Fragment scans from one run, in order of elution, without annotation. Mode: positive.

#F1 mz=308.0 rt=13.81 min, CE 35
202.0	19%
208.0	5%
209.0	4%
243.8	60%
245.0	11%
265.9	38%
279.9	100%
289.9	8%
307.9	82%

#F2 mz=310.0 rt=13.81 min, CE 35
114.0	6%
201.9	5%
203.9	9%
243.9	15%
245.2	7%
245.9	30%
247.0	6%
267.9	35%
281.9	100%
292.0	6%
309.9	67%

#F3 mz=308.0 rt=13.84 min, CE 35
201.8	16%
207.9	6%
208.9	6%
244.0	59%
245.1	11%
265.9	47%
279.9	100%
290.0	13%
307.9	75%

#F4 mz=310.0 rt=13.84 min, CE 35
201.9	4%
204.0	9%
244.0	16%
246.0	33%
247.0	5%
267.8	38%
281.9	100%
309.9	70%

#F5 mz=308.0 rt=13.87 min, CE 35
201.9	16%
243.9	59%
245.0	7%
265.8	43%
279.9	100%
290.1	8%
307.9	82%

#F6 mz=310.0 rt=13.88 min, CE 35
114.0	5%
201.9	5%
203.9	9%
244.0	18%
246.0	37%
247.0	5%
267.9	37%
281.9	100%
309.9	67%

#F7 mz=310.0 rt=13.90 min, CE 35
113.9	4%
203.9	11%
243.9	16%
245.9	30%
246.9	5%
267.8	33%
281.9	100%
292.1	6%
310.0	61%

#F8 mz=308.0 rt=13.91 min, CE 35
174.8	4%
201.8	16%
207.9	6%
244.0	57%
245.0	11%
265.8	44%
279.9	100%
290.0	9%
308.0	81%

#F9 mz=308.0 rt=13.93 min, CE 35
202.0	15%
208.1	5%
244.0	66%
245.0	11%
265.9	42%
280.0	100%
290.2	9%
307.9	74%

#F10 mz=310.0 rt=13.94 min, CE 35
202.0	5%
203.9	8%
243.9	16%
246.0	32%
247.0	6%
267.9	37%
281.9	100%
292.1	5%
309.8	65%

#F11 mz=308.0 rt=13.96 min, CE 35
201.9	16%
209.0	5%
243.9	59%
245.0	11%
265.9	44%
279.9	100%
290.1	11%
307.9	74%

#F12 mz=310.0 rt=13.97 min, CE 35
113.9	4%
201.9	5%
204.0	8%
244.0	17%
245.9	32%
247.0	4%
267.9	35%
281.9	100%
292.1	5%
309.9	65%

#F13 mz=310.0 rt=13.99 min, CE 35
202.0	5%
204.0	10%
244.0	19%
245.1	5%
246.0	37%
247.0	5%
267.8	40%
281.9	100%
292.0	6%
309.9	84%

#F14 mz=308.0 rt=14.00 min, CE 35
201.9	14%
208.1	5%
209.0	5%
243.9	64%
244.9	10%
265.9	47%
279.9	100%
290.1	11%
308.0	79%

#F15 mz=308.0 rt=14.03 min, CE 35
201.9	16%
208.0	6%
209.0	9%
243.9	58%
245.0	11%
265.9	42%
279.9	100%
290.2	7%
308.0	77%

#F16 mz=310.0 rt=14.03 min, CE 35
114.0	4%
202.0	4%
203.8	9%
243.9	15%
245.9	37%
267.8	39%
281.9	100%
292.0	4%
309.9	66%

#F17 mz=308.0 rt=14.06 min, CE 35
201.9	16%
209.0	6%
244.0	56%
245.0	9%
265.9	37%
280.0	100%
290.2	7%
307.9	85%

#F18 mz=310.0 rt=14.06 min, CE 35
114.0	4%
201.9	6%
204.0	11%
243.9	22%
245.9	40%
247.1	4%
267.8	42%
281.9	100%
292.1	6%
309.9	76%

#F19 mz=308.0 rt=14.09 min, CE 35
201.8	14%
207.9	5%
209.0	4%
243.9	62%
245.1	7%
265.8	40%
279.9	100%
290.2	7%
307.9	77%

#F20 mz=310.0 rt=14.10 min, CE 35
114.0	5%
201.8	5%
203.9	10%
243.9	15%
246.0	36%
247.0	4%
268.0	46%
281.9	100%
292.1	5%
309.9	64%

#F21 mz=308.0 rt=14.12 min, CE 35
201.9	16%
208.0	5%
209.0	5%
243.9	61%
245.0	9%
265.9	48%
280.0	100%
290.1	8%
307.9	74%

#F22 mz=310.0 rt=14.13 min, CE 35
113.9	5%
202.0	5%
203.9	12%
244.0	19%
245.4	7%
246.0	36%
247.0	5%
267.9	39%
282.0	100%
292.1	6%
309.9	73%

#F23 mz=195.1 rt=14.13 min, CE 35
133.0	1%
137.0	1%
167.0	1%
177.0	3%
195.0	100%

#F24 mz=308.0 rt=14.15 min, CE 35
201.9	19%
208.0	5%
209.0	5%
244.0	55%
245.1	9%
265.9	39%
279.9	100%
290.0	11%
291.0	4%
307.9	80%

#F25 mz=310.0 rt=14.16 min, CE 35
201.9	4%
203.9	12%
208.0	5%
244.0	16%
245.9	36%
267.8	38%
281.9	100%
292.0	6%
310.0	71%

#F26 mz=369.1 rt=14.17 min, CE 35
176.9	100%

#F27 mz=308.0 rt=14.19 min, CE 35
201.9	16%
209.0	5%
243.9	62%
245.1	8%
265.8	41%
279.9	100%
290.0	4%
308.1	71%

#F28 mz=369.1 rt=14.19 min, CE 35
176.9	100%

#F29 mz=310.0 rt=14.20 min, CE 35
114.0	5%
201.9	5%
203.9	8%
244.0	15%
245.1	4%
246.0	30%
247.0	6%
267.9	41%
281.9	100%
291.9	9%
310.0	65%

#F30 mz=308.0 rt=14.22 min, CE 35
174.8	4%
201.9	14%
208.0	4%
209.0	5%
243.9	66%
244.9	7%
265.9	40%
279.8	100%
280.9	4%
290.0	10%
307.9	76%

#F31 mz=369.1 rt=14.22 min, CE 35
144.9	5%
177.0	100%

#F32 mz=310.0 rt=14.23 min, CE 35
114.0	5%
201.8	5%
203.9	11%
244.0	14%
245.4	6%
246.0	29%
247.0	5%
267.8	36%
281.9	100%
292.0	8%
309.9	67%

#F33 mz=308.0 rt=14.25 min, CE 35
201.9	14%
207.9	4%
243.9	54%
245.0	10%
265.8	38%
279.9	100%
290.1	8%
307.9	71%

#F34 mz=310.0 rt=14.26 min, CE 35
113.9	6%
201.8	6%
204.0	10%
208.0	4%
243.9	15%
245.1	6%
246.0	39%
267.9	42%
281.9	100%
292.0	7%
309.9	74%

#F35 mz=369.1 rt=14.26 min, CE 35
176.9	100%

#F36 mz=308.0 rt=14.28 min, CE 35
201.9	13%
207.9	4%
243.9	51%
245.0	12%
265.9	35%
279.9	100%
290.1	9%
291.1	4%
307.9	67%

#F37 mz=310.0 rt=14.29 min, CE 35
201.9	5%
203.9	10%
243.9	17%
246.0	32%
267.8	34%
281.9	100%
292.0	7%
309.9	66%

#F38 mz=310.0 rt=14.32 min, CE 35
114.0	5%
201.9	6%
203.9	11%
243.9	15%
245.9	37%
247.0	5%
267.8	41%
281.9	100%
292.0	6%
309.9	67%

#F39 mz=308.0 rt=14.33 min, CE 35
201.8	19%
208.0	5%
209.0	5%
243.9	66%
245.0	9%
265.9	48%
280.0	100%
289.9	11%
290.9	4%
307.9	84%

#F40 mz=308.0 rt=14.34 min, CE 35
201.9	17%
208.0	6%
209.0	5%
243.9	57%
245.0	10%
265.8	41%
279.9	100%
290.1	11%
291.0	5%
307.9	75%

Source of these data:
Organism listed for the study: Solanum lycopersicum
MS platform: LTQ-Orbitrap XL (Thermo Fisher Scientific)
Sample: organism: Solanum lycopersicum; dev stage: stage 2 fruit; isolate: KTP001
Data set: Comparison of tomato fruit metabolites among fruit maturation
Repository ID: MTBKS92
